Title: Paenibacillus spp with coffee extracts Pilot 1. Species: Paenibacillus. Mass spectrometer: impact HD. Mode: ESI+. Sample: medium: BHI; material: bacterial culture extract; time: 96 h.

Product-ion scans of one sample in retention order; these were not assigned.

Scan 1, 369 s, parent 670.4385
#	Product m/z	norm. int.
1	117.0193	2
2	157.0936	1
3	487.3214	2
4	519.2579	1
5	532.3554	1
6	532.8568	1
7	604.3976	1
8	612.4128	3
9	612.9125	2
10	613.4218	1
11	616.0624	1
12	626.4090	2
13	626.9117	1
14	627.4193	1
15	633.4177	1
16	633.9230	1
17	634.4268	2
18	634.9255	1
19	640.0710	1
20	640.4009	1
21	641.4327	11
22	641.9374	6
23	642.4342	3
24	642.9415	1
25	645.7532	1
26	667.4072	1
27	668.4362	3
28	670.4378	100

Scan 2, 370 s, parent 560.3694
#	Product m/z	norm. int.
1	487.3186	3
2	487.8220	1
3	488.3273	1
4	516.3414	13
5	516.8434	10
6	517.3439	4
7	517.8454	1
8	539.3438	1
9	539.8436	1
10	556.8416	1
11	557.3459	3
12	557.6946	1
13	557.8387	1
14	558.0258	1
15	560.3693	100

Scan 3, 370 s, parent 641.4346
#	Product m/z	norm. int.
1	604.3981	1
2	612.4136	7
3	612.9146	4
4	613.4160	1
5	641.4342	100

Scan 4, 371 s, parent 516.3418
#	Product m/z	norm. int.
1	495.3146	1
2	495.8182	1
3	516.3414	100

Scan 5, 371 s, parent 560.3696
#	Product m/z	norm. int.
1	516.3412	35
2	516.8425	28
3	517.3443	10
4	517.8471	2
5	557.3505	4
6	557.6932	2
7	560.3685	100

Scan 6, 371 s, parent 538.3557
#	Product m/z	norm. int.
1	517.3335	1
2	517.8320	1
3	527.3307	1
4	538.3549	100

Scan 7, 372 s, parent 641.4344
#	Product m/z	norm. int.
1	612.4116	1
2	612.9119	1
3	641.4342	100

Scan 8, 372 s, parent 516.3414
#	Product m/z	norm. int.
1	495.3177	1
2	495.8177	1
3	516.3411	100

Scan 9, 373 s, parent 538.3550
#	Product m/z	norm. int.
1	157.0954	1
2	516.3406	1
3	517.3300	1
4	517.8335	1
5	527.3328	1
6	527.8347	1
7	538.3550	100

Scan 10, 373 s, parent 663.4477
#	Product m/z	norm. int.
1	117.0562	1
2	131.0377	1
3	157.0925	1
4	175.1054	1
5	233.1537	1
6	371.2346	1
7	516.3431	2
8	516.8468	1
9	633.4158	3
10	633.9243	2
11	634.4205	1
12	641.4352	1
13	652.4257	6
14	652.9276	4
15	653.4303	1
16	653.9292	1
17	659.7576	1
18	659.9152	2
19	660.0851	1
20	660.4180	2
21	661.4518	1
22	663.4477	100

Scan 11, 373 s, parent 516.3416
#	Product m/z	norm. int.
1	495.3175	1
2	495.8198	1
3	516.3416	100

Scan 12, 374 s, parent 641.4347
#	Product m/z	norm. int.
1	640.4175	1
2	640.9235	1
3	641.4346	100

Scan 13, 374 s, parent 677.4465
#	Product m/z	norm. int.
1	641.4345	100
2	641.9365	61
3	642.4377	20
4	642.9399	5
5	677.4458	87

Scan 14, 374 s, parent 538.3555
#	Product m/z	norm. int.
1	295.1321	1
2	497.2767	1
3	516.3397	2
4	516.8422	1
5	517.3303	2
6	517.8430	1
7	518.3369	1
8	527.3317	5
9	527.8311	2
10	528.3375	1
11	538.3550	100

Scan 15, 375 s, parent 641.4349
#	Product m/z	norm. int.
1	640.4250	1
2	640.9271	1
3	641.4346	100

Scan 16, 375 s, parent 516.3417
#	Product m/z	norm. int.
1	495.3181	1
2	495.8181	1
3	516.3415	100

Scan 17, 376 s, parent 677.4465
#	Product m/z	norm. int.
1	641.4346	100
2	641.9360	59
3	642.4376	20
4	642.9390	5
5	675.4467	6
6	677.4459	78

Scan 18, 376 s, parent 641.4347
#	Product m/z	norm. int.
1	640.4260	3
2	640.9290	1
3	641.4346	100

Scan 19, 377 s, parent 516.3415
#	Product m/z	norm. int.
1	495.3170	1
2	495.8187	1
3	516.3414	100

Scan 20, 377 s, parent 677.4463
#	Product m/z	norm. int.
1	641.4346	100
2	641.9362	61
3	642.4382	19
4	642.9398	5
5	675.4489	8
6	677.4456	67

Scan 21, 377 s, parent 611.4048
#	Product m/z	norm. int.
1	157.0926	1
2	228.9624	1
3	516.3396	2
4	516.8460	1
5	545.3627	2
6	545.8651	2
7	546.3625	1
8	567.3776	8
9	567.8785	5
10	568.3790	3
11	568.8859	1
12	586.0361	1
13	590.3847	1
14	591.3871	1
15	608.3734	1
16	611.4044	100

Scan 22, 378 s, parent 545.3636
#	Product m/z	norm. int.
1	516.3421	2
2	516.8423	1
3	524.3409	1
4	524.8431	1
5	545.3633	100

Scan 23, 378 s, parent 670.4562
#	Product m/z	norm. int.
1	117.0563	1
2	633.4189	1
3	640.4286	1
4	641.4348	8
5	641.9382	4
6	642.4380	1
7	670.4562	100

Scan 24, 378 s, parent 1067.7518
#	Product m/z	norm. int.
1	1009.7117	1
2	1010.7149	1
3	1067.7512	100

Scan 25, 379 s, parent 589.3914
#	Product m/z	norm. int.
1	516.3422	4
2	516.8442	2
3	545.3632	47
4	545.8651	28
5	546.3663	12
6	546.8664	3
7	586.0396	2
8	586.3698	4
9	586.7077	2
10	589.3917	100

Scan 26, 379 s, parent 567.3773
#	Product m/z	norm. int.
1	157.0936	1
2	545.3647	1
3	546.3558	1
4	546.8553	1
5	556.3558	1
6	556.8557	1
7	567.3778	100

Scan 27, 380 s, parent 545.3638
#	Product m/z	norm. int.
1	524.3401	1
2	524.8415	1
3	545.3638	100

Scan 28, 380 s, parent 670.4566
#	Product m/z	norm. int.
1	117.0557	1
2	641.4358	1
3	641.9368	1
4	670.4564	100

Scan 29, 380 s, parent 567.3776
#	Product m/z	norm. int.
1	157.0934	1
2	545.3660	1
3	546.3554	1
4	546.8564	1
5	556.3557	2
6	556.8548	1
7	567.3775	100

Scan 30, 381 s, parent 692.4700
#	Product m/z	norm. int.
1	117.0569	1
2	131.0384	1
3	175.1072	1
4	545.3639	2
5	545.8615	1
6	546.3713	1
7	640.4237	1
8	658.4104	1
9	662.4426	3
10	662.9416	2
11	664.0982	1
12	681.4462	4
13	681.9494	3
14	682.4490	2
15	682.9515	1
16	688.9385	2
17	689.1055	1
18	689.4353	1
19	689.7407	1
20	689.9353	1
21	690.0789	1
22	690.4280	1
23	690.7498	1
24	692.4695	100
